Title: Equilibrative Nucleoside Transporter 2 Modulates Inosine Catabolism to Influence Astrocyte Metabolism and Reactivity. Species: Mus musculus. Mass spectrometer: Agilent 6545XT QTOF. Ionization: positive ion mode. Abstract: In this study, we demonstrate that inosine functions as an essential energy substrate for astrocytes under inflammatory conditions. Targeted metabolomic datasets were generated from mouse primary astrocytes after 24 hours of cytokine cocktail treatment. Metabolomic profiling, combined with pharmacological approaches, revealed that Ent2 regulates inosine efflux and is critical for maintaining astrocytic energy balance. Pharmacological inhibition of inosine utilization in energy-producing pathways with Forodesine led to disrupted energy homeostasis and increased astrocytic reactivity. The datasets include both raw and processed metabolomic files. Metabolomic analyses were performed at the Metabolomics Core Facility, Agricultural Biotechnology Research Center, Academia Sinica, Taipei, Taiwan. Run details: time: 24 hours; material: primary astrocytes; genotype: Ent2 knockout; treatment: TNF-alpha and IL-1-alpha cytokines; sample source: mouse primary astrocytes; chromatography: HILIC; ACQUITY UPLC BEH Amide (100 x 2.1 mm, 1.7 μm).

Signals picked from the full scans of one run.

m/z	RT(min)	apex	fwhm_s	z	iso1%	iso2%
70.065	6.12	1.4e3	6	-	-	-
101.060	6.12	4.8e2	47	-	-	-
125.071	6.12	4.4e2	11	-	-	-
128.070	6.12	4.3e2	24	-	-	-
112.087	6.12	4.0e2	3	-	-	-
90.110	6.12	3.2e2	5	-	-	-
556.135	6.13	8.6e2	2	-	-	-
307.083	6.14	6.2e2	5	-	-	-
810.134	6.14	4.5e2	2	-	-	-
482.270	6.15	1.7e3	8	1	27	-
98.984	6.15	1.2e3	6	-	-	-
522.929	6.15	8.4e2	6	-	-	-
669.075	6.15	4.0e2	3	-	-	-
506.954	6.16	7.2e2	7	-	-	-
624.315	6.16	6.2e2	3	-	-	-
484.115	6.16	5.8e2	5	-	-	-
1097.122	6.16	5.6e2	3	-	-	-
744.080	6.17	1.0e3	3	-	-	-
935.969	6.17	9.0e2	3	2	99	-
97.028	6.17	3.9e2	2	-	-	-
550.125	6.17	2.9e2	2	-	-	-
624.984	6.17	2.8e2	2	-	-	-
153.091	6.17	3.7e2	11	-	-	-
689.067	6.17	3.1e2	3	-	-	-
258.110	6.18	1.2e3	7	-	-	-
130.050	6.18	5.7e2	7	-	-	-
624.650	6.18	5.1e2	3	-	-	-
186.078	6.19	3.6e2	5	-	-	-
84.045	6.20	7.2e2	8	-	-	-
657.120	6.20	4.1e2	6	-	-	-
544.911	6.20	3.3e2	6	-	-	-
673.095	6.21	7.4e2	7	-	-	-
375.097	6.21	7.3e2	11	-	-	-
109.101	6.21	5.2e2	67	-	-	-
137.097	6.21	3.9e2	7	-	-	-
133.098	6.21	3.2e2	4	-	-	-
359.124	6.21	3.0e2	3	-	-	-
99.044	6.22	5.7e2	71	-	-	-
117.073	6.22	4.9e2	3	-	-	-
140.126	6.22	4.6e2	101	-	-	-
